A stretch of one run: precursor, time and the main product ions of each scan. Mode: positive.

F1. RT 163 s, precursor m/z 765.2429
#M/Z | abundance
603.207 | 999
565.021 | 881
500.087 | 689
384.006 | 645
473.908 | 645
741.633 | 639
151.040 | 626
320.104 | 608
195.042 | 596
643.082 | 583
323.099 | 577
678.466 | 577
604.199 | 558
333.050 | 546
636.055 | 546
639.195 | 546
666.975 | 540
428.072 | 533
698.963 | 527
619.221 | 521
394.135 | 515
625.154 | 509

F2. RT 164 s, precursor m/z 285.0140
#M/Z | abundance
156.011 | 999
92.050 | 68
283.165 | 50
261.026 | 43
283.109 | 38
99.044 | 38
132.011 | 36
229.879 | 33
267.140 | 32
156.041 | 28
255.075 | 28
242.992 | 28
199.067 | 26
256.874 | 22

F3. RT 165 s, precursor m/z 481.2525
#M/Z | abundance
332.863 | 999
438.264 | 806
181.054 | 673
177.052 | 519
295.054 | 513
401.085 | 502
381.783 | 480
254.994 | 475
400.100 | 464
123.045 | 442
192.092 | 436
339.020 | 431
448.327 | 425
393.155 | 420
469.138 | 414
233.104 | 408
170.043 | 397
360.244 | 381
360.970 | 381
286.891 | 353
410.875 | 342
312.980 | 315

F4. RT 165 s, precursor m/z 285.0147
#M/Z | abundance
285.018 | 999
156.010 | 877
108.043 | 160
266.084 | 57
157.009 | 46
272.062 | 33
194.921 | 25
187.107 | 24
277.147 | 23
225.099 | 23
224.921 | 19
157.076 | 18
157.033 | 18

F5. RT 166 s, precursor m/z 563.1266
#M/Z | abundance
563.133 | 999
365.086 | 148
560.256 | 147
487.064 | 138
426.803 | 120
369.025 | 116
498.307 | 116
357.862 | 113
221.031 | 112
402.980 | 112
322.058 | 107
499.874 | 107
383.920 | 105
284.864 | 104
305.028 | 103
517.321 | 98
406.936 | 90
389.114 | 84
457.528 | 84
308.027 | 82
166.086 | 72
431.169 | 53

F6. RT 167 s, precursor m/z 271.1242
#M/Z | abundance
249.116 | 999
233.068 | 228
196.088 | 182
205.090 | 178
227.105 | 171
183.076 | 149
251.076 | 143
189.041 | 122
207.051 | 109
234.946 | 65
218.094 | 59
174.068 | 53
240.116 | 53
161.059 | 52
152.060 | 46
208.055 | 43
247.051 | 41
219.075 | 38
250.114 | 35
177.051 | 33
225.067 | 33
233.243 | 33

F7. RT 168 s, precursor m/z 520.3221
#M/Z | abundance
503.303 | 999
504.309 | 428
89.060 | 210
177.114 | 161
133.085 | 121
221.136 | 69
507.503 | 65
239.144 | 56
283.177 | 52
327.200 | 49
505.352 | 44
505.306 | 43
397.238 | 40
498.500 | 35
459.280 | 35
280.112 | 34
480.498 | 33
404.476 | 32
134.094 | 28
276.018 | 28
135.122 | 28
421.870 | 27

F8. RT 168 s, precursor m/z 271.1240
#M/Z | abundance
234.950 | 999
216.945 | 724
249.118 | 707
183.082 | 584
212.914 | 495
260.947 | 495
123.110 | 444
260.095 | 440
189.042 | 423
124.114 | 402
252.959 | 389
242.146 | 381
234.006 | 373
253.119 | 373
225.078 | 364
109.098 | 317
207.048 | 317
198.930 | 313
101.058 | 309
235.942 | 309
247.091 | 305
235.959 | 300

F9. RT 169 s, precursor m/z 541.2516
#M/Z | abundance
539.268 | 999
481.262 | 145
362.447 | 112
507.494 | 105
463.500 | 100
371.063 | 90
482.267 | 86
476.990 | 85
510.091 | 77
285.078 | 75
446.864 | 74
420.820 | 72
302.863 | 67
343.170 | 66
503.514 | 66
181.046 | 64
166.088 | 62
492.295 | 61
312.997 | 61
244.116 | 59
137.057 | 58
460.152 | 58

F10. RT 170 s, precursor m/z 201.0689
#M/Z | abundance
201.071 | 999
166.955 | 120
127.037 | 88
182.988 | 85
159.968 | 72
184.942 | 68
197.078 | 21

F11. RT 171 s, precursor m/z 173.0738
#M/Z | abundance
173.078 | 999
138.974 | 205
154.943 | 83

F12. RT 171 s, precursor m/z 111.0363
#M/Z | abundance
99.531 | 999
90.524 | 530
90.007 | 228
97.523 | 195
98.509 | 187
108.536 | 125
99.726 | 104
97.295 | 69
99.554 | 56
97.067 | 40
97.280 | 31

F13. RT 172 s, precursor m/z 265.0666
#M/Z | abundance
249.111 | 999
265.070 | 503
193.053 | 152
147.028 | 119
161.060 | 114
194.045 | 111
173.845 | 97
241.083 | 95
159.081 | 94
247.111 | 91
223.075 | 80
194.070 | 79
199.070 | 77
187.104 | 71
181.059 | 70
177.010 | 69
144.056 | 67
237.117 | 63
245.144 | 61
263.196 | 55
234.094 | 53
216.100 | 51

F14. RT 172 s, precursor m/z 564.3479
#M/Z | abundance
547.331 | 999
133.085 | 319
548.338 | 253
177.111 | 184
89.060 | 86
221.138 | 62
549.345 | 56
503.305 | 42
327.195 | 33
87.043 | 32
529.323 | 23
459.283 | 22
309.190 | 22
273.027 | 21

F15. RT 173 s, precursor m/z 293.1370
#M/Z | abundance
271.129 | 999
207.056 | 353
233.068 | 339
183.078 | 325
218.096 | 296
188.099 | 284
133.087 | 229
251.081 | 214
277.086 | 189
205.088 | 174
196.087 | 154
161.065 | 131
232.130 | 130
249.111 | 122
241.050 | 110
143.091 | 101
157.084 | 99
246.990 | 96
189.038 | 75
151.036 | 74
233.031 | 67

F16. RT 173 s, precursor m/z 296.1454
#M/Z | abundance
191.057 | 999
287.091 | 934
231.098 | 877
251.000 | 877
227.132 | 836
214.987 | 796
230.029 | 796
294.093 | 731
133.084 | 658
183.028 | 658
188.895 | 650
201.054 | 633
139.111 | 584
134.103 | 569
242.892 | 512
140.052 | 495
221.087 | 471
236.031 | 471
273.139 | 447
252.019 | 422
278.914 | 414
237.108 | 365

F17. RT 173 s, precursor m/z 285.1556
#M/Z | abundance
133.087 | 999
177.109 | 912
219.016 | 633
236.076 | 617
125.060 | 600
111.112 | 480
215.093 | 480
285.158 | 448
225.035 | 410
135.116 | 388
263.108 | 349
181.050 | 339
89.067 | 328
249.150 | 268
266.906 | 257
158.993 | 213

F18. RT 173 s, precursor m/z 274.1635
#M/Z | abundance
195.121 | 999
204.995 | 946
238.895 | 831
131.001 | 778
157.000 | 778
212.916 | 734
89.058 | 725
234.951 | 725
219.012 | 583
270.954 | 583
197.118 | 575
119.034 | 442
215.018 | 416
236.941 | 398
181.045 | 310
247.031 | 150
135.138 | 124
178.040 | 106

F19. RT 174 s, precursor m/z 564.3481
#M/Z | abundance
547.337 | 999
133.084 | 812
278.902 | 427
542.516 | 343
163.035 | 298
547.675 | 266
557.720 | 266
349.235 | 256
477.082 | 256
441.279 | 245
450.860 | 232
89.058 | 227
468.121 | 219
521.159 | 219
371.066 | 213
412.110 | 213
450.290 | 213
204.073 | 211
230.068 | 208
250.111 | 198
548.492 | 195
549.337 | 195

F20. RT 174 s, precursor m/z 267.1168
#M/Z | abundance
249.111 | 999
250.113 | 145
187.075 | 115
257.089 | 56
189.092 | 51
230.928 | 33
241.035 | 32
249.190 | 32
256.080 | 31
237.096 | 31
186.074 | 30
201.058 | 28
174.062 | 28
214.097 | 26
221.113 | 26
233.048 | 25
181.035 | 24
199.066 | 24
188.082 | 24
159.073 | 23
171.076 | 23
224.081 | 23

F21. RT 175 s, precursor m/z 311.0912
#M/Z | abundance
211.074 | 999
249.146 | 855
153.059 | 847
139.076 | 838
155.178 | 821
278.048 | 753
237.029 | 745
279.918 | 720
127.148 | 703
269.039 | 652
127.039 | 643
159.077 | 643
174.074 | 567
260.019 | 533
309.232 | 516
308.046 | 500
117.090 | 491
249.087 | 466
299.077 | 440
309.170 | 381
245.000 | 339
227.017 | 313

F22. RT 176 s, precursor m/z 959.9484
#M/Z | abundance
619.963 | 999
496.498 | 753
544.762 | 745
556.984 | 727
531.328 | 675
705.963 | 675
845.578 | 666
613.875 | 631
639.434 | 605
612.693 | 596
299.089 | 579
745.853 | 526
413.979 | 500
930.885 | 447
781.866 | 403
911.779 | 403
867.255 | 394
924.000 | 386
673.398 | 377
941.154 | 368
834.564 | 333
879.688 | 316

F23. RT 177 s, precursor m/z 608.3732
#M/Z | abundance
591.356 | 999
133.084 | 377
592.363 | 293
177.109 | 193
89.059 | 114
221.139 | 97
131.069 | 74
593.373 | 52
309.183 | 38
283.173 | 37
503.307 | 34
547.324 | 33
265.164 | 31
134.092 | 30
353.226 | 27
178.121 | 26
237.130 | 23
90.060 | 22
87.042 | 20

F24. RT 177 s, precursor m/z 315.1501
#M/Z | abundance
315.154 | 999
293.143 | 144
271.127 | 67
133.086 | 64
233.073 | 63
177.113 | 54
307.171 | 52
240.115 | 50
89.059 | 39
189.043 | 38
251.081 | 35
215.054 | 29
277.096 | 27
221.136 | 27
252.080 | 27
283.178 | 26
219.100 | 25
210.112 | 25
218.096 | 22
174.071 | 21
284.135 | 20
303.112 | 19

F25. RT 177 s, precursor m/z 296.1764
#M/Z | abundance
133.086 | 999
89.060 | 611
177.106 | 233
249.942 | 229
181.053 | 186
163.029 | 181
151.035 | 179
216.121 | 169
80.052 | 154
128.097 | 148
239.154 | 148
261.010 | 137
219.125 | 135
195.094 | 134
216.143 | 131
265.172 | 130
286.891 | 130
124.080 | 127
294.210 | 124
237.129 | 120
287.051 | 118
102.088 | 115

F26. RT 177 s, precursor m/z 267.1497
#M/Z | abundance
245.107 | 999
149.105 | 856
222.199 | 714
250.197 | 571
265.201 | 361
230.931 | 344
251.180 | 319
143.173 | 159

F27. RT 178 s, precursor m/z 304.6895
#M/Z | abundance
89.059 | 999
133.087 | 297
303.146 | 219
144.079 | 210
102.973 | 199
283.176 | 181
286.126 | 177
151.042 | 155
211.068 | 142
247.079 | 142
177.110 | 136
231.895 | 136
181.114 | 129
284.899 | 129
221.130 | 123
287.132 | 118
288.169 | 117
168.102 | 114
259.924 | 114
290.923 | 114
303.104 | 110
227.014 | 98

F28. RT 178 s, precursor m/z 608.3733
#M/Z | abundance
591.353 | 999
133.086 | 721
592.351 | 197
89.059 | 194
177.108 | 163
430.685 | 158
543.458 | 154
222.155 | 140
324.964 | 131
265.167 | 122
545.491 | 121
589.767 | 117
133.106 | 112
509.859 | 108
419.132 | 106
310.200 | 105
434.904 | 104
523.790 | 101
159.105 | 98
361.792 | 96
515.628 | 96
221.123 | 92

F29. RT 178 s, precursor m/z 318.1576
#M/Z | abundance
252.029 | 999
185.110 | 937
188.903 | 860
301.083 | 838
193.062 | 807
221.131 | 761
245.007 | 761
245.866 | 707
193.030 | 646
97.103 | 622
102.052 | 622
237.027 | 615
238.093 | 615
235.074 | 599
219.124 | 553
219.079 | 492
251.073 | 492
175.074 | 484
300.964 | 484
190.165 | 469
299.059 | 438
307.975 | 361

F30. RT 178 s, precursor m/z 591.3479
#M/Z | abundance
133.085 | 999
283.173 | 517
177.109 | 508
322.877 | 478
560.449 | 478
569.117 | 413
584.344 | 413
237.141 | 387
588.303 | 382
331.152 | 378
404.487 | 374
530.724 | 369
285.062 | 356
466.026 | 356
538.533 | 356
201.067 | 347
322.054 | 339
425.113 | 334
211.126 | 317
409.360 | 317
287.119 | 313
428.845 | 313

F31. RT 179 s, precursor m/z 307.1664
#M/Z | abundance
305.153 | 999
139.053 | 394
273.062 | 391
289.144 | 355
131.071 | 336
211.095 | 307
221.109 | 269
176.032 | 259
290.093 | 230
194.030 | 218
249.031 | 211
223.084 | 195
273.131 | 179
251.116 | 157
265.250 | 58

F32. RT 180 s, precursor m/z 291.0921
#M/Z | abundance
282.095 | 999
137.059 | 494
85.068 | 343
272.916 | 277
249.042 | 240
232.928 | 208
157.083 | 206
289.125 | 185
201.060 | 183
221.933 | 176
237.051 | 176
233.051 | 174
227.164 | 160
263.074 | 160
170.998 | 155
193.155 | 146
212.871 | 140
281.104 | 135
285.070 | 78
284.943 | 73

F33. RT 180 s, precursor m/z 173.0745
#M/Z | abundance
173.078 | 999
117.036 | 270
142.986 | 245
133.980 | 234
138.960 | 213
170.964 | 193
148.049 | 158

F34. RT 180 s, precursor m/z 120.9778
#M/Z | abundance
102.969 | 999
84.959 | 837
120.980 | 766
104.041 | 244

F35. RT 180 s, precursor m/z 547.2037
#M/Z | abundance
547.212 | 999
507.482 | 230
492.288 | 212
527.002 | 198
385.161 | 186
149.981 | 177
447.347 | 177
531.043 | 175
385.281 | 173
331.968 | 163
444.886 | 163
502.521 | 161
417.186 | 153
501.216 | 147
526.506 | 145
494.752 | 143
167.064 | 141
325.100 | 124
374.066 | 124
415.345 | 120
314.883 | 116
497.291 | 114

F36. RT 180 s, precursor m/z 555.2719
#M/Z | abundance
181.048 | 999
343.101 | 282
199.057 | 193
325.088 | 156
533.512 | 67
446.219 | 56
149.056 | 55
109.030 | 54
459.955 | 54
401.846 | 52
182.057 | 51
501.132 | 51
303.117 | 45
552.996 | 45
494.845 | 43
486.464 | 41
292.093 | 40
392.861 | 40
251.107 | 39
183.050 | 37
480.576 | 37
140.049 | 37

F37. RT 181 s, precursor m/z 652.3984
#M/Z | abundance
635.383 | 999
133.085 | 578
177.111 | 233
89.059 | 171
636.385 | 156
221.141 | 89
371.222 | 78
134.090 | 53
637.392 | 46
638.389 | 42
239.147 | 39
499.164 | 34
265.165 | 32
547.528 | 30
175.099 | 29
433.108 | 29
178.112 | 28
570.554 | 27
649.277 | 27
277.111 | 26
283.172 | 25
135.093 | 24

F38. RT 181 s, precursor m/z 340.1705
#M/Z | abundance
338.170 | 999
89.058 | 794
338.670 | 481
240.085 | 412
315.110 | 332
277.154 | 306
243.122 | 294
230.114 | 279
283.174 | 274
245.068 | 267
219.076 | 258
188.103 | 243
253.015 | 241
134.089 | 238
89.079 | 221
316.122 | 219
330.164 | 219
273.073 | 214
272.239 | 212
279.085 | 212
328.203 | 209
316.877 | 205

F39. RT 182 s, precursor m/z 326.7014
#M/Z | abundance
297.096 | 999
133.086 | 969
240.082 | 948
166.092 | 667
89.060 | 575
283.174 | 507
177.110 | 437
315.108 | 347
295.943 | 268
124.082 | 264
309.216 | 253
189.046 | 247
288.117 | 247
280.115 | 245
115.075 | 230
179.128 | 224
267.104 | 222
221.113 | 200
222.071 | 187
175.094 | 185
241.085 | 183
239.154 | 177

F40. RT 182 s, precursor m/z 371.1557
#M/Z | abundance
348.159 | 999
348.657 | 330
233.069 | 162
209.152 | 131
349.153 | 99
251.081 | 97
245.075 | 76
338.161 | 72
337.665 | 68
337.164 | 63
185.041 | 62
259.087 | 55
278.092 | 52
369.209 | 51
321.173 | 50
191.137 | 49
251.161 | 49
175.097 | 48
281.089 | 48
263.118 | 45
326.083 | 44
349.187 | 44

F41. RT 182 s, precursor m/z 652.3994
#M/Z | abundance
635.380 | 999
636.393 | 590
133.086 | 535
243.039 | 393
175.099 | 341
548.428 | 299
398.398 | 296
631.363 | 286
369.984 | 278
134.087 | 267
309.186 | 265
385.065 | 262
181.044 | 252
476.496 | 252
371.986 | 233
276.156 | 225
327.225 | 225
636.492 | 225
311.047 | 215
210.090 | 202
353.207 | 202
485.308 | 202

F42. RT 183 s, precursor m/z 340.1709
#M/Z | abundance
231.082 | 999
300.894 | 946
287.152 | 937
288.021 | 928
175.899 | 902
167.058 | 822
240.084 | 760
235.070 | 725
258.905 | 725
322.074 | 637
297.100 | 628
181.049 | 610
220.160 | 610
135.080 | 601
188.029 | 592
229.013 | 592
258.843 | 592
134.994 | 584
132.072 | 575
285.087 | 575
275.037 | 504
316.662 | 486

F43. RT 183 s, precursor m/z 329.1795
#M/Z | abundance
311.127 | 999
211.063 | 423
215.122 | 417
188.099 | 391
213.069 | 363
283.178 | 356
303.008 | 334
265.979 | 325
293.044 | 315
211.164 | 309
286.106 | 305
287.935 | 299
190.990 | 283
198.049 | 283
292.985 | 264
308.908 | 242
276.910 | 239
318.133 | 239
245.052 | 229
288.923 | 213
89.117 | 194
196.906 | 191

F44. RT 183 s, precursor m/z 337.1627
#M/Z | abundance
153.050 | 999
89.061 | 762
210.919 | 647
252.903 | 640
335.180 | 589
335.650 | 589
221.138 | 563
315.153 | 563
329.689 | 563
231.072 | 519
259.183 | 519
279.051 | 467
90.070 | 461
236.141 | 461
101.060 | 448
206.063 | 442
207.073 | 416
300.895 | 397
295.083 | 327
320.891 | 282
254.138 | 250
308.904 | 134

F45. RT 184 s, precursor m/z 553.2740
#M/Z | abundance
553.280 | 999
215.992 | 270
443.795 | 267
202.061 | 256
540.045 | 213
181.049 | 209
545.994 | 200
345.034 | 189
202.103 | 177
498.994 | 175
326.342 | 166
301.067 | 146
320.905 | 146
441.032 | 141
496.781 | 137
387.099 | 130
481.114 | 130
504.837 | 130
346.942 | 128
516.838 | 126
376.825 | 119
550.382 | 119

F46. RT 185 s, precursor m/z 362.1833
#M/Z | abundance
133.087 | 999
360.183 | 642
89.060 | 467
352.199 | 457
359.682 | 326
134.086 | 321
210.116 | 314
337.671 | 228
351.700 | 228
166.086 | 226
338.172 | 221
177.114 | 204
351.202 | 195
309.193 | 164
221.134 | 153
188.104 | 152
193.066 | 150
178.116 | 145
263.129 | 143
315.087 | 132
266.173 | 130
259.053 | 127

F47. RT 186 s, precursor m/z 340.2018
#M/Z | abundance
133.085 | 999
89.058 | 546
177.112 | 478
221.138 | 139
134.090 | 121
155.099 | 111
195.119 | 85
327.198 | 64
80.058 | 64
199.122 | 59
265.167 | 53
90.062 | 52
283.171 | 49
164.098 | 43
239.156 | 42
87.048 | 40
282.154 | 38
102.068 | 37
151.094 | 34
178.125 | 34
328.095 | 32
284.176 | 31

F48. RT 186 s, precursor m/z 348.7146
#M/Z | abundance
133.085 | 999
177.111 | 872
89.060 | 784
221.138 | 300
107.070 | 157
200.127 | 121
166.086 | 120
340.204 | 120
102.068 | 105
197.108 | 104
265.159 | 103
209.058 | 98
272.023 | 93
216.118 | 90
340.024 | 86
309.184 | 85
322.081 | 84
175.094 | 83
243.153 | 83
239.147 | 79
283.170 | 78
308.023 | 77

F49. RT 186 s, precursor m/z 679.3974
#M/Z | abundance
133.085 | 999
89.059 | 506
578.072 | 437
660.679 | 414
177.111 | 333
134.092 | 325
592.441 | 294
389.133 | 291
469.309 | 285
614.894 | 285
309.190 | 277
251.021 | 274
469.778 | 260
635.430 | 260
267.189 | 255
242.126 | 252
586.173 | 235
451.190 | 221
471.899 | 213
403.015 | 210
485.287 | 207
317.080 | 204

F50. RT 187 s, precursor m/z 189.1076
#M/Z | abundance
189.109 | 999
125.096 | 281
171.103 | 68
162.005 | 34
126.102 | 33
152.951 | 32
97.109 | 31
149.941 | 30
114.047 | 28
83.083 | 27
164.181 | 6

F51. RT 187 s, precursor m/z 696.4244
#M/Z | abundance
368.072 | 999
679.437 | 898
401.246 | 859
489.797 | 859
590.337 | 790
632.316 | 759
508.781 | 728
568.416 | 720
522.165 | 697
452.785 | 674
449.093 | 604
616.760 | 596
603.094 | 557
511.363 | 519
655.789 | 511
481.034 | 496
620.694 | 488
219.128 | 480
578.067 | 472
351.168 | 441
390.837 | 441
389.103 | 434

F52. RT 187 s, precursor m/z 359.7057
#M/Z | abundance
263.078 | 999
245.064 | 591
284.849 | 354
317.917 | 318
261.051 | 266
333.251 | 261
248.936 | 240
300.910 | 232
227.061 | 227
177.108 | 222
233.066 | 222
202.937 | 219
249.041 | 201
266.975 | 196
351.180 | 183
283.176 | 181
237.023 | 178
343.182 | 175
134.998 | 173
315.120 | 163
321.129 | 163
103.039 | 157

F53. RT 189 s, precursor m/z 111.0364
#M/Z | abundance
88.022 | 999
79.018 | 931
92.988 | 643

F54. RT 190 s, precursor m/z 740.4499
#M/Z | abundance
723.438 | 999
133.084 | 522
177.110 | 387
283.173 | 257
723.494 | 210
725.444 | 195
603.217 | 180
516.024 | 169
219.118 | 167
509.887 | 164
265.142 | 157
309.184 | 157
197.124 | 155
724.451 | 153
227.135 | 145
379.197 | 143
301.096 | 142
332.858 | 142
492.772 | 129
420.331 | 122
583.255 | 115
537.435 | 113

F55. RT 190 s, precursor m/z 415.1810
#M/Z | abundance
392.183 | 999
392.684 | 190
233.065 | 172
282.962 | 139
189.041 | 137
299.920 | 129
174.075 | 124
318.838 | 117
321.123 | 105
381.699 | 104
196.986 | 102
348.655 | 102
165.088 | 100
383.687 | 100
270.176 | 97
354.323 | 97
181.043 | 95
252.102 | 94
207.056 | 92
384.192 | 92
267.002 | 90
308.155 | 82

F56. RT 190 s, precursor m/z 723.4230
#M/Z | abundance
466.366 | 999
133.087 | 920
505.118 | 905
177.109 | 841
666.952 | 812
271.099 | 748
529.366 | 733
178.125 | 719
695.491 | 719
402.135 | 668
570.701 | 661
632.677 | 604
706.893 | 604
302.055 | 597
441.266 | 597
239.143 | 582
485.286 | 575
536.179 | 568
615.296 | 546
520.391 | 525
696.128 | 517
461.138 | 510

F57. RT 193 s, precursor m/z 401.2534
#M/Z | abundance
133.085 | 999
395.227 | 543
177.111 | 499
89.059 | 447
233.067 | 260
384.234 | 244
221.134 | 189
218.094 | 186
395.727 | 174
240.107 | 161
381.210 | 138
327.199 | 131
381.200 | 126
283.172 | 113
384.733 | 99
195.120 | 98
373.205 | 94
393.245 | 93
144.074 | 84
188.104 | 73
340.211 | 73
277.097 | 70

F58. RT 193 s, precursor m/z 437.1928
#M/Z | abundance
414.199 | 999
414.699 | 338
251.077 | 188
403.711 | 184
189.041 | 160
233.064 | 149
403.211 | 136
415.203 | 112
392.183 | 91
277.090 | 84
207.053 | 78
392.690 | 67
163.029 | 56
252.081 | 56
348.656 | 50
262.918 | 48
348.165 | 45
404.211 | 45
284.140 | 42
303.118 | 38
357.067 | 37
418.842 | 36

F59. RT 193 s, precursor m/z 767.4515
#M/Z | abundance
767.461 | 999
133.083 | 754
177.109 | 451
265.162 | 213
374.819 | 185
640.384 | 156
301.105 | 145
633.127 | 145
483.153 | 143
573.783 | 143
463.696 | 139
510.819 | 137
134.084 | 134
677.837 | 134
468.248 | 132
533.278 | 132
620.728 | 132
718.740 | 132
476.086 | 129
713.544 | 129
299.112 | 121
441.269 | 121

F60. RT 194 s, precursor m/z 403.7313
#M/Z | abundance
133.085 | 999
89.059 | 994
177.110 | 653
395.219 | 532
189.039 | 527
218.098 | 440
385.194 | 366
232.936 | 352
365.152 | 306
327.199 | 295
167.069 | 292
344.004 | 287
175.096 | 281
178.112 | 281
284.136 | 278
219.122 | 276
381.693 | 273
221.146 | 270
384.233 | 267
166.086 | 265
328.178 | 259
395.726 | 259

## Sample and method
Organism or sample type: Homo sapiens
Mass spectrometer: maXis
Study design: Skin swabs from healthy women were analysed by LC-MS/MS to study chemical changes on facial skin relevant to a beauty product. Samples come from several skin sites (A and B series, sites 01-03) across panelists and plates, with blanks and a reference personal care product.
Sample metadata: extract: ethanol-water 1:1; method: C18 reverse phase, ESI positive, maXis; material: facial skin swab; clinical group: healthy
Data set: Shiseido skin samples
